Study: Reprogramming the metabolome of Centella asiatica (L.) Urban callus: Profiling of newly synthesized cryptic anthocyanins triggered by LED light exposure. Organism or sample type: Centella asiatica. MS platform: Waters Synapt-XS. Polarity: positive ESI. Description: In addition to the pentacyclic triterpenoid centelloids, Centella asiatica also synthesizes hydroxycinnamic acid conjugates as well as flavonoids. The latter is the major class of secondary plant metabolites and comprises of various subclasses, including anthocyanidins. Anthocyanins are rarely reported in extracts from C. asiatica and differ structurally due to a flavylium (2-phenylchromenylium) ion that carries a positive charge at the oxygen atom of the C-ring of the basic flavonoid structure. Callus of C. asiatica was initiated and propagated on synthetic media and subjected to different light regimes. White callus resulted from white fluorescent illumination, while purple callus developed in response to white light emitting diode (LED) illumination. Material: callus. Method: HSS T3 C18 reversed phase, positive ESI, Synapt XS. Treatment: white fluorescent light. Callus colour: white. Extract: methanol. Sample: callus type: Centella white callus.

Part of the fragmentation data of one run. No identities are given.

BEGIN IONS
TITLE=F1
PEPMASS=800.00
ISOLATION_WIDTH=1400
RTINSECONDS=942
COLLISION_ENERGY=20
124.096 100
END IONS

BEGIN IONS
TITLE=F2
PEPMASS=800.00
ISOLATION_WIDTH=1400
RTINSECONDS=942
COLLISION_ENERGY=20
124.095 100
END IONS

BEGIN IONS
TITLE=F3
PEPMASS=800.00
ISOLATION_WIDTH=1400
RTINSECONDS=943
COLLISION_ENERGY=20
124.095 100
END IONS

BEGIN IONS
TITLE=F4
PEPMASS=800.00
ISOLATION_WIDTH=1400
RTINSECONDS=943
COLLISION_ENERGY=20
327.215 34
327.226 100
END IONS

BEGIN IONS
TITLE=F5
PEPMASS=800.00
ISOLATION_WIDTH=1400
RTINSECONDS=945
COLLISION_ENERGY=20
195.138 97
283.190 100
END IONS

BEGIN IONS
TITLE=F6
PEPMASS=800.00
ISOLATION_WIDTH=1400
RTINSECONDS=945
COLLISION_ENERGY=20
195.133 100
END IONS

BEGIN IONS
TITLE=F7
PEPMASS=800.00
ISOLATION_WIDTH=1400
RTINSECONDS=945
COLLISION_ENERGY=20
327.209 100
327.230 49
END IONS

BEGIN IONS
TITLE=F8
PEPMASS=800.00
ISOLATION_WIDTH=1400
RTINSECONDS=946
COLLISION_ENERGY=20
195.133 100
END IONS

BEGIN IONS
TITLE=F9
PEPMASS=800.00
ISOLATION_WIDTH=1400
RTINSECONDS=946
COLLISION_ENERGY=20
239.149 95
239.160 100
283.194 73
END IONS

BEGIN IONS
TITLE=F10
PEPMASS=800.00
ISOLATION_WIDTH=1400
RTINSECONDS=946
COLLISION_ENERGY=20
195.130 100
195.137 78
END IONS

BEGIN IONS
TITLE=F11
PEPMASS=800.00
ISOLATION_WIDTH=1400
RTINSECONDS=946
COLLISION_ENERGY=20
195.140 100
239.150 48
239.159 91
239.168 70
283.191 49
283.199 79
END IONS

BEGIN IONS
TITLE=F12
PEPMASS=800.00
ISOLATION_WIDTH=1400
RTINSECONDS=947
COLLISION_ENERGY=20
239.164 100
END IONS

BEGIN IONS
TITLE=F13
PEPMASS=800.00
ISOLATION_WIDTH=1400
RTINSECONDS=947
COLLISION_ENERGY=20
327.207 82
327.219 100
327.231 100
END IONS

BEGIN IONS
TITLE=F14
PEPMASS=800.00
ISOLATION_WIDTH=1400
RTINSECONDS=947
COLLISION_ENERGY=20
195.125 56
195.134 100
195.142 67
END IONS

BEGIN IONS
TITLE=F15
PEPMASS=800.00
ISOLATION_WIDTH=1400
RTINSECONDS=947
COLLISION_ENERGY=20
195.141 100
END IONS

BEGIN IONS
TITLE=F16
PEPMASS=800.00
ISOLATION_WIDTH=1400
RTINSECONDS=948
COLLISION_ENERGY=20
239.170 100
END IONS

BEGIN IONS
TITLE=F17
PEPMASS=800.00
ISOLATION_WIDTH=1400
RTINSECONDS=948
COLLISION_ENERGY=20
283.197 100
283.204 98
END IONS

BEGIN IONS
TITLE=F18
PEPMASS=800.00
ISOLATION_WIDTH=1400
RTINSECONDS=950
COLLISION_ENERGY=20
1391.986 100
END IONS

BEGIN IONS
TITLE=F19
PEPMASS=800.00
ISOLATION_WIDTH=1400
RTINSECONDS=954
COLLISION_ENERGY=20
251.068 100
END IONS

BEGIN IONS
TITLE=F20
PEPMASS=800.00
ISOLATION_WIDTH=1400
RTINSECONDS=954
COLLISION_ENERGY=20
251.072 100
END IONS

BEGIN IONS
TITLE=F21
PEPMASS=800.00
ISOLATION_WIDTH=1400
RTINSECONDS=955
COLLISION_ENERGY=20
251.062 100
251.073 87
END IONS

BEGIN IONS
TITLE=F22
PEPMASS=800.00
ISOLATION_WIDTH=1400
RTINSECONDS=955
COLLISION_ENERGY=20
251.066 100
END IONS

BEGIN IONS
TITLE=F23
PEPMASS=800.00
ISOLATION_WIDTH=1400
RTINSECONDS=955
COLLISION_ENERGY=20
251.057 89
251.071 100
END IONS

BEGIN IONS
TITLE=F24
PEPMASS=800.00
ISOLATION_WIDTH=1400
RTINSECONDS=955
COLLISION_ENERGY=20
251.058 37
251.069 100
END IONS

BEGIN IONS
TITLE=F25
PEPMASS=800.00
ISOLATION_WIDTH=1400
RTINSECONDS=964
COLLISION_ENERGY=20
256.279 100
END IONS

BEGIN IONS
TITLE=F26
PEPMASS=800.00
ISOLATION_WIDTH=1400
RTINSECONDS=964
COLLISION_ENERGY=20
256.284 100
256.294 56
END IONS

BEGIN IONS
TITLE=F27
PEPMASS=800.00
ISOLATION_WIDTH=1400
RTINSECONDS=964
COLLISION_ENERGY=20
256.284 100
END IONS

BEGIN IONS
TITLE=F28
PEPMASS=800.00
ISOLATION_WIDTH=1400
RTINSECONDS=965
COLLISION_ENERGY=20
195.134 100
END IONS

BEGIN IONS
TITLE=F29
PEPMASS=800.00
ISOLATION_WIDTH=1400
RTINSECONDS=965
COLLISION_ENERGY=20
239.155 89
239.162 100
END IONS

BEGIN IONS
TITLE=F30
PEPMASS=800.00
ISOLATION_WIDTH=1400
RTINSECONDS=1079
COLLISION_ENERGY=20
124.095 100
125.094 5
125.102 6
143.971 3
165.127 5
247.187 7
END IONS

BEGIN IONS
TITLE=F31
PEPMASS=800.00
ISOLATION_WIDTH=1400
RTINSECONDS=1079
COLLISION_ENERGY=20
118.095 3
124.095 100
125.098 5
165.126 4
247.185 7
END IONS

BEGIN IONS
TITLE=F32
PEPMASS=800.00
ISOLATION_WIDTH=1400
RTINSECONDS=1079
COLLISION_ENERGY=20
118.097 3
124.095 100
125.095 5
165.125 4
247.186 11
END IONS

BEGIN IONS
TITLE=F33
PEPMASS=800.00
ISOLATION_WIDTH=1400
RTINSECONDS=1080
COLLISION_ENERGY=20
124.095 100
125.098 6
148.098 3
165.125 3
166.109 3
247.187 10
END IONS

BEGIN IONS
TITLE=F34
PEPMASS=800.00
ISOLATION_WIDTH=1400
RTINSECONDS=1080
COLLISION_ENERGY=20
124.095 100
125.082 3
125.098 8
165.125 8
247.183 12
END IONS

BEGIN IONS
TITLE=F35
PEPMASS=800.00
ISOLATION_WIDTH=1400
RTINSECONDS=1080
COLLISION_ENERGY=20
124.095 100
125.086 6
125.098 5
148.098 5
165.117 3
165.127 5
166.106 8
206.157 3
247.187 14
248.191 3
END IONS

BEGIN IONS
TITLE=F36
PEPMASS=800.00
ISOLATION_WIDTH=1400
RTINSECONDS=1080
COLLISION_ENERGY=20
124.097 100
143.970 7
247.170 3
247.188 20
247.202 5
END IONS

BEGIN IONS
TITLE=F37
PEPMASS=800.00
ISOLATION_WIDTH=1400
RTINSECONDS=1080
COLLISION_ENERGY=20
124.095 100
125.100 13
143.974 17
167.025 12
247.179 12
END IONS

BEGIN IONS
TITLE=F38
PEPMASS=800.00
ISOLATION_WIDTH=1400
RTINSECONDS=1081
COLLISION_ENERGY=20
124.095 100
125.998 22
END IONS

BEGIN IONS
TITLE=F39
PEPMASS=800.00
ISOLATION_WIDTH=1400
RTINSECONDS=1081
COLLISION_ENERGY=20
124.098 100
END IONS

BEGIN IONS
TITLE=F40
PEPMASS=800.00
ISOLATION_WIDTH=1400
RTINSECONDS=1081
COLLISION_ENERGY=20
124.095 88
125.996 100
END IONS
